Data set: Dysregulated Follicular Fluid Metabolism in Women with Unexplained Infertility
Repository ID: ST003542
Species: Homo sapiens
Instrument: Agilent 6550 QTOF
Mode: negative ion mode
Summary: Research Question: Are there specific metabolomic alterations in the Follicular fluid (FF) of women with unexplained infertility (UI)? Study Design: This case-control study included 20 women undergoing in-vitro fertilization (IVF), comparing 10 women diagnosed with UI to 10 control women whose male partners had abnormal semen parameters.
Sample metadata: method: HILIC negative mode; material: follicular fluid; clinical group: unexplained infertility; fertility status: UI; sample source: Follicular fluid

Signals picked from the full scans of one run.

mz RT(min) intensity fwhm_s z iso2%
378.9178 8.88 1.1e4 66 - -
171.8343 8.88 1.4e3 15 - -
112.9851 8.93 3.5e4 104 - -
248.9604 8.93 2.7e4 72 1 -
514.8929 8.93 6.0e3 66 - -
204.9704 8.93 5.6e3 78 - -
154.9732 9.00 1.1e4 73 - -
384.9349 9.00 8.1e3 67 - -
128.0345 9.04 1.0e4 27 - -
650.8670 9.04 2.2e3 57 - -
113.9881 9.04 1.2e3 63 - -
379.9213 9.13 1.1e3 38 - -
181.8369 9.30 1.1e3 134 - -
172.8301 9.38 1.7e4 312 1 -
170.8326 9.40 2.1e4 305 - -
174.8280 9.57 8.2e3 298 - -
176.8257 9.59 2.6e3 243 - -
168.8355 9.76 1.3e4 307 - -
204.9892 9.76 1.3e3 16 - -
405.1317 10.07 1.8e3 41 - -
248.9685 10.11 3.9e3 6 - -
404.1286 10.18 7.3e3 37 - -
263.0863 10.23 1.4e4 39 1 6
194.9883 10.31 1.3e3 40 - -
264.0924 10.36 2.0e3 27 - -
190.9951 10.36 1.1e3 65 - -
145.0605 10.50 2.4e3 26 - -
169.0117 10.54 2.0e3 68 - -
132.8670 10.61 5.2e3 500 - -
291.0055 10.66 1.3e3 12 - -
308.9986 10.67 1.3e3 58 - -
176.0397 10.67 1.1e3 26 - -
172.9908 10.80 1.7e4 146 - -
154.9925 10.80 1.4e3 43 - -
174.9917 10.86 1.3e3 42 - -
236.9929 10.93 1.9e3 50 - -
417.0740 10.95 1.6e3 21 - -
300.9954 10.97 1.2e3 49 - -
280.9881 11.02 1.7e3 40 - -
174.9881 11.02 1.4e3 11 - -
264.9928 11.02 1.3e3 40 - -
247.0328 11.03 2.3e3 16 - -
228.9909 11.03 2.0e3 41 - -
226.9934 11.03 1.3e3 33 - -
240.9908 11.03 1.3e3 34 - -
244.9876 11.05 1.4e3 76 - -
268.9942 11.07 1.5e3 44 - -
198.9550 11.12 1.8e3 113 - -
298.9937 11.12 1.3e3 21 - -
222.9972 11.12 1.1e3 40 - -
302.9915 11.14 1.1e3 13 - -
180.9893 11.15 4.2e3 127 - -
447.0534 11.15 3.7e3 184 - -
294.9878 11.15 1.3e3 38 - -
323.0109 11.15 1.3e3 44 - -
181.0501 11.17 3.2e3 33 - -
167.8356 11.17 1.5e3 143 - -
260.9957 11.17 1.1e3 48 - -
256.9984 11.24 1.2e3 14 - -
247.0288 11.25 2.4e3 23 - -
220.9846 11.25 1.4e3 68 - -
262.9923 11.25 1.1e3 15 - -
298.9898 11.25 1.1e3 20 - -
289.0040 11.27 1.1e3 18 - -
282.9942 11.31 1.2e3 7 - -
306.9962 11.32 1.4e3 53 - -
230.9875 11.34 3.5e3 93 - -
171.8323 11.34 1.8e3 248 - -
173.9942 11.34 1.8e3 109 - -
323.0045 11.34 1.1e3 18 - -
182.9886 11.34 1.1e3 34 - -
134.8653 11.36 5.6e3 508 - -
256.9954 11.36 1.1e3 22 - -
236.9875 11.41 1.7e3 10 - -
244.9886 11.41 1.5e3 13 - -
324.9938 11.41 1.2e3 42 - -
193.0356 11.42 1.1e3 17 - -
280.9833 11.44 1.6e3 10 - -
274.9940 11.44 1.5e3 45 - -
266.9879 11.46 2.4e3 52 - -
268.9898 11.46 1.8e3 34 - -
226.9928 11.46 1.6e3 29 - -
383.0106 11.46 1.2e3 16 - -
345.2068 11.49 1.7e3 48 - -
152.9957 11.49 1.2e3 48 - -
351.0034 11.51 1.2e3 24 - -
368.9988 11.51 1.2e3 59 - -
136.8629 11.54 2.4e3 247 - -
252.9899 11.54 1.1e3 11 - -
240.9915 11.56 1.4e3 59 - -
356.9971 11.61 1.1e3 23 - -
130.9917 11.63 2.5e3 91 - -
262.9949 11.63 1.4e3 16 - -
190.9949 11.63 1.3e3 52 - -
334.9975 11.63 1.2e3 21 - -
147.0280 11.70 4.6e3 88 - -
208.9885 11.70 1.2e3 11 - -
254.9862 11.72 3.7e3 116 - -
216.9902 11.72 3.1e3 147 - -
228.9914 11.72 2.1e3 70 - -
186.9984 11.72 1.6e3 72 - -
373.0102 11.72 1.4e3 127 - -
336.9962 11.72 1.3e3 26 - -
209.0819 11.72 1.3e3 43 - -
252.9929 11.72 1.2e3 33 - -
266.9895 11.73 2.4e3 21 - -
286.9931 11.73 1.9e3 74 - -
292.9866 11.73 1.5e3 67 - -
222.9996 11.73 1.3e3 35 - -
210.9763 11.73 1.2e3 98 - -
371.0033 11.73 1.1e3 31 - -
564.3302 11.75 2.4e3 40 - -
196.9869 11.75 1.6e3 46 - -
267.0720 11.75 1.4e3 31 - -
317.0006 11.79 1.2e3 16 - -
169.8335 11.81 2.1e3 121 - -
326.9910 11.81 1.8e3 66 - -
284.9978 11.81 1.3e3 75 - -
347.2222 11.84 9.2e3 47 - -
192.9892 11.84 4.5e3 117 - -
358.9957 11.84 2.0e3 117 - -
341.0019 11.84 2.0e3 120 - -
308.0977 11.84 1.8e3 29 - -
333.0043 11.84 1.3e3 23 - -
276.9918 11.88 2.1e3 86 - -
174.9952 11.88 1.3e3 50 - -
315.0088 11.88 1.3e3 39 - -
244.9856 11.89 1.9e3 62 - -
274.9933 11.89 1.6e3 18 - -
298.9976 11.89 1.5e3 35 - -
280.9937 11.89 1.5e3 25 - -
176.9980 11.89 1.2e3 152 - -
313.0049 11.89 1.1e3 9 - -
281.0030 11.91 1.8e3 14 - -
270.9843 11.91 1.7e3 22 - -
324.9941 11.91 1.2e3 6 - -
147.0260 11.93 3.7e3 17 - -
643.2426 11.93 2.4e3 112 1 47
129.0180 11.93 2.2e3 115 - -
154.9922 11.93 1.9e3 120 - -
286.9920 11.94 1.7e3 11 - -
431.3165 11.94 1.3e3 36 - -
352.9993 11.94 1.2e3 24 - -
133.0133 11.94 1.1e3 22 - -
289.0029 11.94 1.1e3 15 - -
169.0089 11.99 1.7e3 19 - -
198.9997 11.99 1.4e3 61 - -
530.3027 11.99 1.3e3 39 1 -
224.9960 12.03 2.0e3 100 - -
230.9866 12.03 1.9e3 32 - -
294.9938 12.03 1.4e3 64 - -
308.9973 12.04 2.3e3 71 - -
218.9958 12.04 2.0e3 61 - -
265.1468 12.08 3.5e3 77 - -
222.9971 12.08 1.6e3 27 - -
206.9900 12.08 1.3e3 13 - -
234.9906 12.08 1.2e3 22 - -
348.2257 12.09 2.4e3 43 - -
118.0291 12.09 1.3e3 210 - -
480.3091 12.11 4.2e3 35 1 -
198.9974 12.11 1.7e3 9 - -
333.0039 12.11 1.4e3 10 - -
293.1770 12.11 1.3e3 62 - -
540.3306 12.13 1.2e4 38 1 -
142.9920 12.13 1.5e3 104 - -
251.0010 12.13 1.4e3 54 - -
229.0099 12.13 1.3e3 22 - -
391.0020 12.14 1.1e3 115 - -
236.0933 12.18 1.2e3 24 - -
298.9945 12.22 1.7e3 26 - -
244.9903 12.22 1.6e3 8 - -
159.0270 12.22 1.1e3 12 - -
162.0187 12.23 1.4e3 134 - -
251.0026 12.23 1.2e3 16 - -
464.3014 12.25 5.8e3 49 - -
236.9941 12.25 2.2e3 64 - -
325.0004 12.25 1.2e3 11 - -
210.9995 12.25 1.1e3 31 - -
163.0002 12.27 2.7e3 136 - -
272.9972 12.27 1.6e3 18 - -
418.0712 12.27 1.5e3 15 - -
326.0298 12.27 1.5e3 39 - -
252.9944 12.27 1.3e3 29 - -
270.9902 12.27 1.2e3 7 - -
127.0393 12.28 2.9e3 23 - -
291.0044 12.28 2.2e3 93 - -
309.2017 12.28 2.0e3 10 - -
339.0016 12.28 1.5e3 64 - -
344.9975 12.28 1.2e3 18 - -
363.0039 12.28 1.2e3 16 - -
204.9899 12.30 4.7e3 89 - -
266.9871 12.30 1.9e3 15 - -
136.8636 12.30 1.9e3 37 - -
566.3459 12.30 1.8e3 29 1 -
231.0050 12.30 1.3e3 14 - -
286.9959 12.32 1.9e3 80 - -
145.0607 12.32 1.8e3 19 - -
326.1877 12.32 1.5e3 26 - -
267.0081 12.32 1.4e3 17 - -
465.3060 12.33 2.1e3 41 - -
